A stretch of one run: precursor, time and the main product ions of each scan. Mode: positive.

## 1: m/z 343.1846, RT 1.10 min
70.0141/25.5|72.0306/7.0
84.0335/9.3|86.0498/6.9
110.0296/14.9|127.0487/46.9
129.0644/17.7|155.0486/39.8
156.0463/5.0|187.0795/100.0
188.0825/7.7|226.0969/4.1
227.0807/4.6|244.1083/25.8

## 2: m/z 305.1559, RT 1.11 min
70.0137/11.0|84.0333/33.7
86.0495/11.5|87.9930/8.4
110.0297/100.0|116.0306/35.6
129.0645/62.1|139.0506/7.5
156.0440/15.8|166.0303/33.6
176.0887/10.8|178.1040/7.3
209.0678/13.2|223.1315/18.9
224.1516/13.4|226.0959/10.0
233.1167/7.7|234.1018/16.5
235.0977/17.0|244.1076/8.6
251.1297/26.7|253.1081/9.4

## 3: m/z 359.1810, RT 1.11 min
86.0131/28.6|86.0494/14.3
127.0483/5.7|129.0646/5.4
143.0827/27.4|189.0591/100.0
190.0621/7.7

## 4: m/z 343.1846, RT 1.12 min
70.0140/22.3|72.0300/7.2
84.0334/7.2|86.0497/4.9
110.0298/10.4|127.0485/53.0
129.0641/10.4|155.0484/43.2
156.0488/5.1|157.0649/4.1
187.0796/100.0|188.0829/9.5
226.0962/4.5|227.0809/6.3
244.1074/30.0|245.1122/4.1

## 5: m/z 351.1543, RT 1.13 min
83.9968/11.7|84.0332/7.1
110.0303/8.4|120.0412/100.0
121.0442/9.6|129.0644/10.8
130.0124/51.5|147.0422/27.0
158.0665/5.9|177.0727/30.2
203.0953/4.5|210.9481/4.4

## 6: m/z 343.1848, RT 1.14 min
70.0137/22.6|72.0304/5.1
84.0338/4.8|110.0300/7.1
127.0488/47.6|129.0641/8.4
155.0486/39.8|187.0797/100.0
188.0833/7.2|227.0795/5.4
244.1079/27.5

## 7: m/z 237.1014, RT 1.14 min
98.9315/13.1|103.0111/9.2
107.0071/9.6|110.0298/5.0
116.9458/9.2|120.0414/100.0
121.0447/8.8|134.9593/6.0
152.9735/5.1|166.0552/12.5

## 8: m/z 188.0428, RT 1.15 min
91.0082/15.2|115.0138/33.1
116.0174/6.9|117.0182/15.8
118.0252/100.0|119.0285/9.5
142.0300/28.1|143.0378/83.6
144.0449/33.3|146.0258/37.8
147.0290/4.9|155.0276/4.5
170.0290/11.3

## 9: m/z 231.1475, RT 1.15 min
70.0143/49.0|72.0308/5.4
83.0124/6.3|84.0333/44.9
86.0498/100.0|87.0529/7.8
103.0113/6.9|110.0295/32.6
112.0459/6.9|120.0406/20.7
129.0655/22.5|130.0482/7.8
130.0679/5.3|132.9205/12.9
136.0389/9.1|148.9375/25.0
150.9358/34.5|156.0439/10.7
168.9489/9.5|175.0891/14.9
195.9219/5.5|210.9478/6.8

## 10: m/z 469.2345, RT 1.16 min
70.0139/24.2|110.0291/15.0
120.0417/15.6|127.0485/82.5
129.0646/21.4|136.0391/15.8
141.0668/11.9|147.0423/11.1
155.0483/100.0|156.0453/21.2
171.0443/8.8|187.0800/82.2
188.0417/9.3|188.0829/9.7
208.0840/13.4|212.0787/9.8
226.0950/33.8|238.0983/10.4
244.1074/49.7|255.1246/8.9
283.1244/12.2|469.2342/24.1

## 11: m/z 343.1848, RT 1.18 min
70.0139/22.9|72.0303/4.9
84.0339/4.4|86.0493/4.0
110.0297/4.6|127.0483/44.0
129.0646/10.1|155.0484/38.2
187.0797/100.0|188.0826/8.1
227.0806/5.4|244.1079/31.3

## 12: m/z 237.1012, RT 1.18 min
84.0336/10.4|98.9312/26.6
103.0115/9.5|107.0070/8.9
110.0296/9.3|116.9456/21.2
120.0412/100.0|121.0447/10.7
129.0656/4.1|134.9608/11.5
136.0397/4.4|150.9347/7.9
152.9732/13.0|166.0551/12.8
194.9727/6.4

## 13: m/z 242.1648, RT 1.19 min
70.0142/4.5|84.0337/47.0
84.9926/18.6|86.0493/21.6
96.0362/8.5|110.0303/8.9
112.0343/32.1|112.9933/18.8
113.0663/43.0|120.0420/6.2
129.0650/11.5|141.0666/76.8
142.0701/7.0|152.1100/43.9
169.0667/7.7|170.0748/16.4
180.1089/7.7|197.1379/46.1
198.1422/6.5|225.1367/100.0
226.1392/10.7|242.1650/7.5

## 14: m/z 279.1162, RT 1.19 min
70.0139/6.9|84.0331/5.4
91.0085/17.8|98.9317/8.7
110.0292/5.5|116.0303/23.0
116.9465/6.0|118.0251/11.8
119.0096/19.5|120.0408/5.1
129.0647/4.5|132.0437/5.3
134.9602/6.2|136.0394/100.0
137.0434/9.2|143.0383/4.1
144.0461/12.3|146.0256/48.7
152.9744/5.7|159.0607/7.7
170.0304/4.2|188.0423/41.0

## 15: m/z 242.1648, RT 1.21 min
84.0332/44.4|84.9923/17.4
86.0494/29.1|96.0359/8.9
110.0303/5.7|112.0346/29.4
112.9935/20.0|113.0667/60.1
114.0010/9.0|120.0414/5.8
129.0644/9.6|141.0669/100.0
142.0714/11.0|152.1096/55.0
153.1132/6.2|169.0655/8.4
170.0745/18.4|180.1096/5.7
197.1384/54.2|225.1367/98.4
226.1411/13.5|242.1642/12.1

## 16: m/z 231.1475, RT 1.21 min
69.0187/8.6|70.0137/10.0
72.0303/84.1|73.0346/5.3
84.0330/26.2|86.0495/100.0
110.0297/18.6|113.0665/6.4
116.0289/6.8|120.0417/16.4
129.0650/9.5|130.0519/5.2
132.0653/7.0|132.9221/14.1
136.0385/6.6|142.0700/7.0
148.9382/13.7|150.9335/25.3
156.0435/7.6|158.0592/5.5
166.9513/8.3|175.0907/7.7

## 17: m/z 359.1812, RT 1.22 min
70.0145/4.1|84.0336/4.1
86.0135/30.0|86.0497/18.2
110.0294/6.5|127.0490/4.2
129.0642/6.9|136.0389/5.1
141.0666/4.2|143.0831/29.1
189.0591/100.0|190.0622/7.5

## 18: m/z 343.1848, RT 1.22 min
70.0139/23.6|72.0302/7.4
84.0329/7.2|86.0492/5.6
110.0297/10.4|120.0410/4.7
127.0483/43.2|129.0641/14.7
143.0831/4.6|155.0486/34.6
187.0794/100.0|188.0849/8.0
226.0960/4.1|244.1081/27.3

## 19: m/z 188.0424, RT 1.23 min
91.0087/19.7|115.0138/39.5
116.0191/8.5|117.0181/17.8
118.0253/100.0|119.0282/9.1
142.0299/26.3|143.0377/81.8
144.0448/30.8|146.0253/34.0
155.0271/4.1|170.0296/10.2

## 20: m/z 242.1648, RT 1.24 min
70.0134/4.5|84.0332/40.2
84.9923/13.0|86.0496/25.6
110.0288/5.3|112.0344/22.8
112.9936/17.7|113.0666/58.3
114.0010/8.6|120.0419/4.7
129.0649/4.6|141.0667/100.0
142.0692/8.1|152.1099/44.8
169.0667/12.2|170.0740/15.9
180.1093/9.5|197.1383/48.8
198.1416/5.4|225.1365/88.2
226.1396/10.2|242.1652/10.0

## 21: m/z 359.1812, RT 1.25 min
70.0140/5.0|84.0328/4.9
86.0129/37.8|86.0496/22.1
110.0305/8.4|127.0492/5.3
129.0642/7.3|136.0393/7.0
141.0669/4.7|143.0829/30.1
155.0481/4.2|189.0594/100.0
190.0620/7.5|197.0667/4.3
244.1085/5.1

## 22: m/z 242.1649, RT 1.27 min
84.0335/43.6|84.9929/16.9
86.0495/22.8|96.0357/5.5
110.0293/8.9|112.0346/22.3
112.9936/17.8|113.0666/53.6
114.0009/10.8|120.0415/7.4
129.0641/7.0|141.0667/100.0
152.1102/48.1|153.1138/6.1
169.0678/8.9|170.0735/13.0
180.1080/9.1|197.1384/48.8
198.1413/6.6|225.1363/94.0
226.1400/10.5|242.1645/9.5

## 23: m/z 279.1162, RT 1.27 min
70.0136/10.2|84.0336/9.1
91.0084/20.4|98.9314/9.8
110.0289/4.4|116.0304/22.7
116.9461/7.2|118.0254/7.2
119.0092/20.3|120.0412/9.4
121.0441/4.2|129.0640/6.2
134.9599/6.1|136.0393/100.0
137.0433/9.5|144.0456/4.3
146.0255/24.3|152.9735/5.8
159.0593/4.2|188.0427/21.5
260.1277/6.5

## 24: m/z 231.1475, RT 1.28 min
70.0137/28.8|72.0299/74.1
84.0336/47.6|86.0492/100.0
110.0294/36.6|113.0666/10.2
116.0294/19.3|119.0108/9.6
120.0397/23.8|129.0637/19.3
130.0566/14.2|132.0426/15.0
132.0671/13.4|132.9207/37.0
141.0666/14.9|142.0692/13.1
148.9380/22.1|150.9352/58.7
166.9501/19.8|175.0883/16.3
195.9225/10.7|210.9454/11.6

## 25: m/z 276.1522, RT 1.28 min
70.0141/8.4|84.0335/28.4
91.0085/63.5|98.9319/11.6
110.0297/9.5|112.0346/16.0
112.9938/15.8|116.0304/19.6
116.9460/8.8|119.0095/19.0
120.0412/100.0|129.0636/14.1
130.0275/9.2|134.9598/8.8
136.0394/86.8|147.0576/11.9
175.0569/59.6|186.0989/34.1
214.0980/8.5|231.1260/35.0
259.1249/76.4|260.1291/11.1

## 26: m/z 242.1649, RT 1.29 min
84.0334/57.1|84.9925/14.5
86.0494/32.9|96.0356/5.8
110.0297/9.8|112.0347/27.5
112.9939/24.1|113.0666/70.7
114.0013/10.7|120.0418/7.7
129.0645/9.8|141.0669/100.0
142.0693/7.1|152.1097/56.2
169.0661/10.2|170.0738/18.7
180.1090/6.6|185.9647/6.4
197.1377/48.2|225.1365/85.9
226.1405/8.0|242.1638/7.8

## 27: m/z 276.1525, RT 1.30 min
84.0332/34.8|91.0085/82.7
98.9312/10.5|110.0301/10.5
112.0350/21.6|112.9939/20.4
116.0304/15.6|119.0100/13.3
120.0411/100.0|129.0644/12.2
130.0278/17.2|136.0392/66.9
147.0572/11.6|168.0579/11.0
175.0567/84.9|186.0996/40.3
203.0555/12.6|214.0979/10.6
231.1268/36.0|259.1243/90.0
260.1282/12.9|276.1542/12.5

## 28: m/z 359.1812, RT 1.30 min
70.0141/8.8|84.0334/8.2
86.0132/36.4|86.0498/30.4
110.0301/10.5|127.0482/9.8
129.0650/11.9|130.0126/4.3
136.0386/6.1|141.0672/4.9
143.0828/29.2|155.0479/7.0
175.0888/4.1|189.0593/100.0
190.0624/8.2|197.0666/9.2
244.1085/8.9

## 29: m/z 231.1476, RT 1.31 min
70.0139/33.6|72.0301/62.2
83.9980/13.1|84.0331/47.2
86.0493/100.0|103.0115/20.3
110.0293/57.9|112.0455/16.6
114.0690/16.1|116.0315/26.6
120.0414/27.5|129.0642/29.0
130.0505/14.2|132.9211/32.6
136.0394/15.3|148.9374/27.2
150.9337/76.8|156.0447/31.5
159.0580/20.1|166.9515/21.2
168.9485/19.5|175.0883/15.4

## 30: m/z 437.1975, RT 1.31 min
70.0137/16.7|84.0331/5.5
110.0299/7.5|120.0410/8.0
129.0642/7.0|136.0396/80.6
137.0424/8.2|155.0475/4.3
156.0443/4.4|175.0892/6.7
188.0415/5.7|203.0764/100.0
204.0813/7.7|207.0877/24.5
235.0845/6.2|322.1732/5.5

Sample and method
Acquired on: impact HD
Setting: growth temperature 28 C
Medium: DSMZ medium 1
Extract: methanol
Run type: medium control
Dataset: Untargeted LC-MS/MS bacterial exometabolome
Keywords: Natural products
